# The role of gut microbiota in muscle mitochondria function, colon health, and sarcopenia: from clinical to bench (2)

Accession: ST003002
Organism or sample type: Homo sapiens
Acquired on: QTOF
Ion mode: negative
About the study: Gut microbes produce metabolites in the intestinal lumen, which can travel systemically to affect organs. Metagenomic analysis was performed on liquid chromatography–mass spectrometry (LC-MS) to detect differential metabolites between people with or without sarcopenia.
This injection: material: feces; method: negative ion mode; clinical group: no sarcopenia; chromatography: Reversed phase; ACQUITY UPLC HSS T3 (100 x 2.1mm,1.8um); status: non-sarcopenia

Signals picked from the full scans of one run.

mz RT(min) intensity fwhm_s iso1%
78.035 1.12 4.9e3 2 -
111.020 1.12 2.4e3 2 -
134.047 1.12 1.7e3 2 -
350.119 1.12 1.4e3 2 -
368.083 1.12 1.3e3 2 -
92.026 1.12 1.3e3 2 -
133.051 1.12 1.2e3 2 -
148.044 1.12 1.2e3 2 -
386.093 1.12 1.2e3 2 -
188.056 1.13 1.2e4 2 7
180.067 1.13 5.4e3 3 -
252.074 1.13 5.1e3 2 11
61.989 1.13 3.4e3 3 -
323.099 1.13 2.4e3 2 -
144.066 1.13 1.7e3 2 -
128.036 1.13 1.5e3 3 -
151.026 1.14 1.7e4 3 5
306.058 1.14 2.3e3 2 -
243.062 1.15 3.6e3 3 -
155.046 1.15 3.4e3 2 -
279.038 1.15 2.2e3 3 -
200.056 1.17 1.2e3 5 -
168.047 1.18 3.0e3 3 -
130.088 1.20 2.4e4 3 5
175.025 1.20 7.1e3 4 -
157.014 1.20 2.9e3 4 -
184.061 1.20 1.6e3 3 -
121.045 1.24 4.4e4 4 3
77.055 1.24 8.1e3 4 5
283.882 1.24 4.3e3 4 8
281.885 1.24 4.0e3 4 -
102.027 1.24 3.5e3 4 -
245.909 1.25 4.7e3 5 -
247.906 1.25 3.3e3 4 -
99.009 1.25 1.2e3 4 -
279.857 1.25 1.2e3 5 -
117.020 1.25 7.9e3 4 -
241.884 1.26 1.6e3 4 -
429.125 1.26 1.3e3 4 -
277.860 1.26 1.2e3 4 -
161.045 1.27 1.4e3 5 -
254.070 1.28 2.2e3 3 -
267.074 1.30 1.2e4 3 12
135.031 1.30 1.5e3 4 -
282.084 1.31 2.3e3 4 -
181.037 1.38 1.5e3 4 -
103.040 1.40 9.6e3 5 4
125.874 1.40 2.2e3 22 -
127.871 1.40 1.5e3 10 -
202.072 1.45 1.4e3 7 -
194.049 1.49 1.6e3 6 -
215.887 1.55 2.1e3 5 -
217.883 1.55 1.4e3 5 -
253.861 1.55 1.2e3 5 -
181.037 1.60 3.2e3 5 -
197.032 1.60 1.3e3 5 -
188.093 1.61 1.4e3 25 -
189.957 1.68 1.4e3 90 -
387.140 1.69 2.9e3 7 19
131.035 1.73 5.5e3 4 -
87.046 1.73 3.8e3 5 -
249.978 1.78 1.7e3 90 -
164.072 1.81 3.3e4 4 7
147.046 1.81 1.8e3 4 -
143.071 1.81 1.5e3 4 -
165.042 1.85 1.9e3 3 -
225.088 1.87 1.6e3 4 -
117.056 1.87 1.3e3 3 -
241.083 1.88 1.6e3 3 -
357.076 1.96 2.1e3 11 -
144.045 2.01 1.4e3 6 -
131.035 2.03 4.4e3 4 -
87.046 2.04 2.6e3 4 -
218.103 2.05 9.0e3 3 9
141.868 2.07 4.3e3 157 -
122.894 2.09 1.3e3 90 -
229.155 2.19 1.7e3 4 -
116.072 2.20 1.2e3 3 -
160.040 2.27 1.4e4 3 7
206.046 2.27 8.2e3 3 11
178.050 2.27 2.1e3 3 -
162.056 2.27 1.6e3 3 -
254.067 2.31 3.2e3 3 13
184.062 2.32 1.6e3 3 -
195.053 2.33 1.0e4 3 7
211.047 2.33 1.7e3 3 -
208.114 2.36 5.4e3 3 12
129.056 2.37 5.4e3 5 7
203.082 2.38 3.2e3 3 15
345.112 2.38 2.2e3 3 21
145.051 2.41 1.1e4 3 6
101.061 2.41 2.2e3 3 -
83.051 2.41 1.5e3 3 -
131.071 2.42 2.1e3 5 -
198.033 2.43 3.6e3 3 -
200.030 2.43 1.2e3 3 -
129.056 2.57 7.6e3 4 6
143.071 2.58 1.7e3 7 -
324.023 2.59 1.3e3 3 -
143.865 2.67 2.7e3 118 -
257.139 2.68 1.8e3 3 -
157.087 2.70 4.8e3 3 9
178.054 2.75 2.3e3 4 -
259.155 2.77 1.7e3 3 -
299.149 2.77 1.2e3 3 -
195.139 2.78 1.6e3 3 -
137.061 2.79 1.5e4 3 9
181.050 2.79 1.2e4 3 9
343.889 2.79 2.5e3 3 -
341.892 2.79 2.5e3 3 -
226.035 2.79 1.7e3 3 -
121.029 2.82 3.5e3 5 11
165.020 2.82 2.5e3 5 -
190.014 2.86 1.2e3 4 -
215.083 2.93 1.4e3 3 -
183.083 3.03 7.8e4 3 6
139.092 3.03 5.2e3 3 11
343.923 3.03 2.5e3 3 -
345.921 3.04 2.2e3 3 -
182.076 3.04 1.7e3 3 -
268.060 3.04 1.2e3 3 -
181.050 3.06 1.9e3 3 -
363.119 3.07 1.4e3 2 -
229.098 3.07 1.6e4 3 11
87.046 3.08 4.2e4 3 3
159.066 3.08 3.7e3 3 -
151.040 3.12 3.7e3 3 -
107.051 3.12 1.8e3 3 -
311.881 3.12 1.7e3 3 -
313.878 3.12 1.5e3 3 -
229.098 3.17 4.0e3 3 -
143.071 3.19 1.7e3 36 -
287.103 3.21 1.3e3 4 -
245.013 3.23 2.9e3 4 -
285.171 3.25 1.4e5 3 9
321.147 3.25 2.1e4 3 11
348.166 3.25 1.1e4 3 17
446.012 3.25 9.8e3 3 14
61.989 3.25 7.1e3 3 -
410.034 3.25 4.8e3 3 22
571.347 3.25 3.3e3 2 26
450.006 3.25 2.6e3 3 20
405.119 3.25 1.2e3 3 -
370.147 3.25 1.2e3 3 -
333.134 3.26 2.0e3 3 19
305.070 3.27 1.3e5 3 8
327.051 3.27 2.9e3 3 14
225.113 3.27 1.8e3 3 -
381.191 3.29 5.3e3 3 20
217.108 3.31 3.7e3 3 14
307.085 3.35 4.8e3 3 14
311.881 3.36 3.2e3 3 9
93.035 3.36 1.4e3 3 -
107.051 3.36 1.6e4 3 7
139.040 3.36 2.2e3 3 -
121.029 3.36 2.2e3 3 -
377.134 3.37 2.4e3 3 -
203.129 3.39 1.7e3 3 -
458.002 3.40 4.0e3 3 -
432.980 3.40 2.6e3 3 -
434.977 3.40 1.6e3 3 -
459.999 3.41 3.7e3 2 13
430.983 3.41 2.1e3 3 -
331.118 3.45 1.3e3 3 -
229.144 3.47 1.1e3 2 -
388.001 3.48 1.2e3 3 -
232.059 3.51 1.8e3 6 -
243.124 3.52 5.3e3 3 12
144.045 3.52 1.9e3 3 -
190.051 3.53 2.8e4 3 8
146.062 3.53 1.1e4 3 7
209.046 3.55 1.7e3 10 -
119.053 3.56 1.6e3 22 -
159.066 3.58 8.4e3 3 7
115.077 3.58 2.2e3 3 -
285.170 3.59 1.4e3 4 -
121.029 3.63 1.1e3 3 -
217.107 3.64 1.6e3 3 -
145.087 3.66 3.3e3 21 -
243.124 3.66 2.3e3 3 -
165.056 3.67 3.2e3 3 -
321.145 3.67 1.9e3 3 -
227.129 3.70 1.6e3 3 -
241.108 3.71 3.1e3 3 -
173.082 3.76 5.3e3 3 7
183.103 3.76 1.4e3 3 -
283.155 3.86 2.3e3 3 18
195.067 3.86 1.5e3 3 -
361.222 3.86 1.7e3 5 23
209.082 3.87 1.3e3 3 -
248.092 3.88 1.6e3 3 -
233.092 3.90 1.4e3 2 -
217.108 3.90 2.2e3 4 -
247.059 3.92 1.1e3 4 -
162.839 3.93 6.4e3 210 -
165.056 3.94 4.2e5 3 6
121.066 3.94 4.5e4 3 6
331.118 3.94 3.0e4 2 14
119.050 3.94 1.5e4 3 8
325.897 3.94 1.1e4 3 8
197.808 3.94 9.7e3 203 -
106.043 3.94 7.0e3 3 -
160.842 3.94 6.8e3 212 -
329.890 3.94 2.8e3 3 14
353.100 3.94 2.7e3 3 17
455.982 3.94 2.6e3 3 29
250.033 3.94 2.1e3 3 -
164.836 3.94 1.9e3 166 -
285.005 3.94 1.5e3 3 -
187.037 3.94 1.3e3 3 -
223.014 3.94 1.3e3 4 -
195.811 3.95 8.8e3 211 -
210.041 3.95 3.5e3 4 11
329.102 3.95 1.4e3 3 -
355.049 3.95 1.2e3 4 -
187.007 3.96 2.9e3 4 -
579.170 3.97 5.8e3 3 26
615.147 3.97 3.4e3 3 27
642.166 3.97 2.9e3 3 23
156.072 4.00 5.9e4 3 7
112.082 4.00 5.6e3 3 9
98.067 4.00 8.1e4 3 4
316.912 4.00 2.0e3 3 -
318.910 4.00 2.0e3 3 -
155.065 4.00 1.6e3 3 -
305.151 4.00 1.2e3 3 -
97.060 4.01 2.8e3 3 -
317.140 4.04 1.2e3 3 -
243.160 4.05 1.4e3 3 -
220.061 4.07 1.2e4 3 11
144.045 4.07 6.6e3 4 10
328.931 4.07 2.6e3 3 17
116.050 4.07 1.6e3 4 -
146.061 4.07 1.5e3 4 -
423.119 4.07 1.5e3 3 27
349.119 4.07 1.3e3 4 -
265.046 4.07 1.2e3 4 -
407.124 4.07 1.2e3 3 21
204.067 4.08 7.6e4 3 7
158.061 4.08 7.1e3 4 11
128.051 4.08 2.3e3 4 16
249.051 4.08 1.9e3 4 -
174.056 4.08 1.6e3 4 -
125.874 4.08 1.6e3 5 -
130.066 4.08 1.5e3 3 -
236.056 4.08 1.3e3 3 -
421.102 4.08 1.2e3 3 36
245.139 4.10 1.8e3 3 -
101.061 4.11 1.2e4 3 5
285.171 4.11 2.2e3 3 -
609.182 4.15 9.3e4 3 21
672.177 4.15 5.6e4 3 20
645.158 4.15 3.8e4 3 18
707.148 4.15 7.0e3 3 28
301.071 4.15 5.5e3 3 17
770.022 4.15 1.7e3 3 32
734.045 4.15 1.4e3 3 34
257.139 4.20 1.2e3 3 -
101.061 4.27 2.1e4 3 5
271.191 4.27 1.6e4 3 12
307.167 4.27 2.3e3 3 -
432.031 4.27 1.2e3 3 -
315.123 4.28 1.1e4 3 14
378.118 4.28 1.2e3 3 -
289.905 4.29 1.5e3 3 -
165.072 4.33 1.9e4 3 9
121.082 4.33 1.4e4 3 6
293.102 4.33 2.1e3 3 20
157.087 4.37 2.1e3 27 -
265.108 4.39 2.2e3 3 -
243.124 4.39 1.2e3 3 -
235.000 4.40 2.1e4 3 9
278.990 4.40 1.9e4 3 11
174.997 4.40 4.4e3 4 9
439.831 4.40 1.3e3 3 -
187.098 4.41 1.6e4 2 8
245.139 4.41 2.3e3 3 -
150.002 4.41 2.0e3 3 -
125.097 4.42 1.6e3 3 -
295.155 4.43 2.8e3 3 18
487.236 4.46 4.1e3 3 22
235.139 4.49 5.0e3 3 13
121.029 4.49 3.2e3 3 -
144.045 4.50 1.9e3 3 -
319.191 4.54 1.1e4 3 16
209.949 4.56 1.4e3 17 -
159.102 4.59 5.0e3 24 11
91.056 4.61 3.3e4 3 5
317.150 4.61 1.6e4 3 15
293.139 4.61 2.0e3 4 -
380.146 4.61 1.5e3 3 22
257.166 4.61 1.1e3 8 -
365.196 4.63 3.3e3 3 18
428.191 4.63 3.1e3 3 24
401.173 4.63 1.3e3 3 25
245.139 4.64 1.4e3 3 -
445.189 4.64 1.8e3 3 23
130.066 4.67 1.3e3 2 -
389.124 4.68 1.3e3 3 33
155.107 4.68 1.2e3 6 -
185.118 4.69 2.2e3 3 -
654.311 4.72 3.6e3 4 29
283.118 4.72 2.3e3 4 20
591.317 4.73 3.2e4 5 23
652.297 4.73 7.4e3 5 30
243.124 4.73 4.2e3 3 14
687.269 4.73 2.9e3 6 35
689.282 4.73 1.5e3 6 34
589.303 4.74 7.9e4 5 27
199.098 4.74 2.1e3 7 -
625.278 4.74 1.9e3 5 35
317.150 4.74 8.7e3 3 17
380.145 4.74 2.1e3 3 22
417.158 4.79 2.3e3 3 23
319.166 4.80 2.4e3 3 -
317.196 4.84 1.3e3 3 -
238.108 4.84 1.7e3 3 -
656.181 4.88 1.4e3 3 -
593.185 4.88 1.4e3 3 39
629.163 4.88 1.2e3 3 -
297.134 4.92 9.2e3 3 13
301.144 4.93 4.4e3 3 21
364.139 4.93 3.6e3 3 18
337.120 4.93 1.5e3 4 21
253.050 4.95 1.6e3 4 22
138.019 4.95 1.3e3 14 -
272.092 4.98 1.5e3 3 -
269.175 4.99 3.8e3 3 -
327.181 4.99 1.3e3 3 -
413.199 4.99 2.2e3 3 27
343.085 5.00 1.9e3 3 -
255.066 5.01 1.9e3 3 -
201.113 5.03 1.7e3 6 -
193.087 5.08 1.1e4 3 9
273.170 5.08 1.3e3 4 -
305.081 5.14 3.2e4 3 7
219.845 5.15 7.0e3 78 -
789.376 5.21 9.7e3 3 30
726.381 5.21 7.6e3 3 32
762.358 5.21 6.7e3 3 31
824.348 5.21 1.2e3 3 42
255.822 5.23 5.5e3 87 -
217.003 5.25 3.0e3 72 -
357.100 5.25 2.1e3 4 -
179.071 5.29 6.4e3 3 11
188.072 5.29 5.0e3 3 14
209.080 5.30 1.9e3 2 -
285.065 5.30 1.4e3 3 -
127.077 5.31 1.4e5 2 5
115.077 5.32 1.4e3 3 -
234.038 5.34 4.3e3 4 8
231.063 5.34 3.2e3 5 -
310.024 5.34 2.0e3 4 -
400.070 5.34 1.4e3 3 -
149.061 5.35 8.1e5 3 7
321.110 5.35 5.7e3 3 16
309.901 5.35 2.3e3 4 -
311.899 5.35 2.2e3 4 -
397.096 5.35 2.1e3 3 -
207.019 5.35 1.9e3 4 -
307.050 5.35 1.4e3 5 -
487.142 5.35 1.3e3 3 -
173.118 5.36 6.9e3 27 12
445.189 5.38 1.1e3 4 -
171.103 5.39 2.2e3 41 -
407.279 5.43 1.5e3 3 24
536.212 5.43 1.5e3 3 28
257.819 5.44 5.6e3 87 -
251.128 5.48 1.6e3 3 -
221.843 5.50 4.2e3 77 -
174.997 5.53 1.6e3 3 -
473.217 5.59 2.8e4 3 19
536.212 5.59 3.1e3 3 23
429.194 5.60 1.3e3 4 -
369.173 5.63 1.3e3 4 24
471.201 5.64 7.7e3 3 24
170.997 5.64 2.9e3 4 -
515.228 5.65 3.1e4 3 21
491.183 5.65 1.5e4 3 20
518.202 5.65 1.4e4 2 20
534.197 5.65 7.2e3 3 24
61.989 5.65 7.0e3 4 -
507.178 5.65 1.9e3 3 26
413.199 5.65 1.8e3 4 29
271.060 5.66 2.6e3 3 13
403.269 5.66 2.1e3 5 21
487.235 5.71 1.2e3 4 27
204.100 5.74 2.8e4 3 10
364.940 5.75 1.2e3 3 -
227.129 5.77 4.9e3 4 10
199.805 5.77 4.7e3 165 -
129.092 5.77 1.2e3 31 -
242.176 5.79 6.4e3 3 12
485.220 5.84 2.0e3 4 26
536.321 5.84 1.6e3 3 44
360.108 5.85 6.3e3 3 18
407.279 5.85 4.5e3 3 19
297.113 5.85 3.0e3 3 18
333.089 5.85 1.8e3 3 -
443.256 5.85 1.5e3 3 27
